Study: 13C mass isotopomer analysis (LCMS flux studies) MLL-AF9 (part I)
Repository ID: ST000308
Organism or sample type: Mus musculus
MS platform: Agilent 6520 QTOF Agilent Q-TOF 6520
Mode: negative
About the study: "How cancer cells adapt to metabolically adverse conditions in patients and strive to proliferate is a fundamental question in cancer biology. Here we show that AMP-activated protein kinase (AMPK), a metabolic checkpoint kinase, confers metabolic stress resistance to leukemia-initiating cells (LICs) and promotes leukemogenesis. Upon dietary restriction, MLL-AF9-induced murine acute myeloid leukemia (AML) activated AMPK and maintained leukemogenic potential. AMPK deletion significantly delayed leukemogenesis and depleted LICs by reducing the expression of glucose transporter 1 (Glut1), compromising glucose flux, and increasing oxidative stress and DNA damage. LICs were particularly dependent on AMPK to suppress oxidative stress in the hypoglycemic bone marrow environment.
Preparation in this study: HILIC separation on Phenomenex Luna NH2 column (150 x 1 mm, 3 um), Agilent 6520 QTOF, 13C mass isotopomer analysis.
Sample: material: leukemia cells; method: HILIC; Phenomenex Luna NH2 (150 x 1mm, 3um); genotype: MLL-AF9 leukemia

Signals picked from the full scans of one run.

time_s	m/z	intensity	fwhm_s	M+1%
955	560.258	1.8e3	7	-
955	775.354	1.7e3	10	86
955	501.262	1.5e3	24	-
956	421.103	2.6e3	9	-
956	214.913	1.5e3	10	-
957	324.945	2.9e3	8	-
958	291.085	3.0e3	7	-
958	288.947	2.1e3	8	-
959	168.989	2.3e3	19	-
960	338.885	3.1e3	18	-
960	278.919	1.4e3	33	-
960	418.853	1.3e3	13	-
960	398.855	1.3e3	21	-
961	235.180	1.9e3	113	-
961	446.008	1.5e3	15	-
962	263.004	5.0e3	36	18
962	132.896	1.2e3	15	-
963	336.886	4.1e3	8	27
963	372.856	4.0e3	18	-
963	78.959	2.6e3	23	-
963	298.867	2.1e3	14	-
963	435.812	2.0e3	17	-
963	432.823	1.3e3	16	-
964	494.783	1.8e3	15	23
964	278.858	1.6e3	10	-
964	476.821	1.5e3	12	35
964	408.879	1.4e3	17	-
964	195.903	1.4e3	9	-
964	311.167	1.3e3	35	-
964	444.030	1.3e3	19	-
965	392.857	4.5e3	16	-
965	714.211	1.9e3	15	-
965	256.901	1.5e3	4	-
965	357.838	1.2e3	13	-
966	316.878	3.2e3	16	-
966	235.912	3.0e3	24	-
966	135.893	2.7e3	12	-
966	352.852	2.2e3	12	-
966	512.793	2.2e3	13	26
966	158.925	2.1e3	19	-
966	450.834	1.7e3	18	-
966	272.882	1.5e3	22	-
966	116.927	1.2e3	9	-
967	178.883	4.3e3	10	16
967	274.873	3.5e3	10	-
967	514.780	3.1e3	13	-
967	175.946	3.0e3	20	-
967	678.235	3.0e3	27	-
967	297.867	2.2e3	11	-
967	412.878	2.2e3	15	-
967	776.211	2.1e3	20	-
967	358.876	1.8e3	12	30
967	574.748	1.7e3	10	26
967	271.097	1.4e3	12	-
967	280.910	1.3e3	19	-
967	556.788	1.2e3	9	-
968	436.808	5.2e3	12	15
968	454.818	3.9e3	15	-
968	390.866	3.3e3	19	-
968	414.845	2.3e3	10	-
968	354.848	2.0e3	8	-
968	452.821	1.8e3	12	-
968	253.924	1.6e3	15	-
968	295.879	1.4e3	20	-
968	238.901	1.4e3	17	-
968	138.923	1.3e3	22	-
969	330.899	4.9e3	15	-
969	315.879	3.0e3	15	-
969	237.901	1.9e3	16	-
969	496.785	1.5e3	13	-
970	313.892	1.8e3	6	-
970	256.906	1.2e3	9	-
972	168.991	1.6e3	12	-
972	323.033	1.5e3	8	-
975	991.089	3.4e3	9	-
975	707.923	1.3e3	7	-
975	825.744	1.3e3	5	-
976	826.074	5.8e3	8	-
976	826.406	3.8e3	9	-
976	825.908	3.4e3	9	152
976	234.007	2.3e3	11	-
976	826.735	2.1e3	6	-
976	291.030	1.9e3	22	-
976	374.153	1.8e3	9	-
976	112.040	1.8e3	11	-
976	831.903	1.2e3	8	166
977	996.290	1.7e3	6	-
978	443.130	2.0e3	16	-
978	714.214	1.6e3	20	-
978	190.018	1.5e3	11	-
979	442.135	1.3e3	24	-
980	243.061	4.3e3	7	-
980	360.139	3.4e3	11	-
980	346.057	3.1e3	12	-
980	318.094	2.5e3	10	-
980	708.055	1.5e3	5	-
980	367.015	1.3e3	6	-
981	346.118	2.5e3	8	-
981	381.044	1.8e3	7	-
981	269.040	1.4e3	9	-
981	146.044	1.3e3	17	-
981	361.128	1.2e3	11	-
982	679.153	4.2e3	8	28
982	759.106	3.2e3	9	31
982	113.035	2.3e3	8	-
983	781.089	1.8e3	8	32
984	282.029	2.0e3	12	-
984	390.864	1.3e3	4	-
985	132.030	3.8e3	12	-
985	459.067	1.6e3	10	-
986	176.896	1.3e3	14	-
987	272.067	4.3e3	4	-
987	155.045	2.7e3	8	-
987	365.060	2.5e3	9	-
987	725.109	2.2e3	7	37
988	440.027	5.4e3	9	21
988	420.008	4.9e3	8	21
988	482.008	3.7e3	9	15
988	460.028	2.3e3	7	-
988	332.911	2.0e3	12	-
988	246.061	2.0e3	10	-
988	168.036	1.8e3	11	-
988	366.061	1.5e3	6	-
989	262.059	4.6e3	6	-
989	384.032	3.5e3	8	-
989	781.325	2.3e3	9	64
989	286.912	2.0e3	25	-
989	115.003	1.8e3	13	-
989	698.677	1.4e3	9	76
990	319.079	4.5e3	6	-
990	308.078	2.0e3	11	-
990	244.046	1.5e3	7	-
991	156.934	2.1e3	13	-
991	328.058	1.5e3	49	-
992	207.070	2.1e3	10	22
992	332.918	1.8e3	9	-
992	450.948	1.7e3	15	-
994	374.974	6.0e3	15	16
994	371.973	5.5e3	15	-
995	195.810	1.4e3	29	-
996	195.032	3.0e3	12	-
996	299.002	1.6e3	10	-
997	373.973	5.2e3	17	-
997	113.015	5.1e3	10	-
997	87.009	4.6e3	9	-
997	410.082	3.0e3	13	-
997	350.047	2.7e3	10	-
997	605.166	1.7e3	11	53
998	85.029	5.0e3	12	-
998	425.091	4.4e3	12	34
998	353.004	2.4e3	9	-
998	424.094	1.5e3	9	-
999	154.996	3.3e3	12	-
999	351.051	3.0e3	8	-
999	445.016	2.4e3	9	25
999	369.021	1.6e3	10	37
1000	404.131	1.3e3	7	-
1000	136.889	1.3e3	7	-
1001	663.050	2.0e3	9	-
1001	661.069	1.6e3	9	32
1001	404.126	1.5e3	6	-
1002	230.013	2.8e3	7	-
1002	207.068	2.5e3	88	-
1002	156.941	1.3e3	51	-
1003	160.043	4.8e3	9	-
1003	100.040	1.4e3	8	-
1005	324.021	4.5e3	7	-
1005	465.285	1.2e3	17	-
1006	436.102	2.0e3	9	-
1006	444.237	1.3e3	35	-
1007	237.006	3.0e3	8	-
1007	157.014	2.0e3	6	-
1007	241.003	1.2e3	5	-
1008	234.918	3.5e3	45	-
1008	198.953	1.7e3	38	-
1009	173.957	2.1e3	39	-
1009	189.040	1.6e3	9	-
1009	210.990	1.5e3	6	-
1010	173.003	4.0e3	12	-
1010	214.913	1.5e3	16	-
1011	272.089	2.3e3	55	-
1012	452.307	3.9e3	12	-
1012	970.473	2.5e3	9	51
1012	323.029	1.6e3	12	-
1013	402.994	5.1e3	10	-
1013	194.906	1.5e3	29	-
1013	271.154	1.5e3	18	-
1014	583.038	1.8e3	9	-
1014	616.976	1.6e3	9	-
1015	271.998	3.9e3	12	-
1015	601.007	2.9e3	10	-
1015	617.238	2.0e3	185	-
1015	616.985	1.4e3	9	-
1018	620.019	4.9e3	9	26
1018	764.048	1.8e3	9	34
1019	233.923	2.4e3	17	-
1019	337.896	1.3e3	49	-
1020	871.407	3.0e3	10	51
1020	636.244	2.4e3	119	-
1020	442.133	2.1e3	18	-
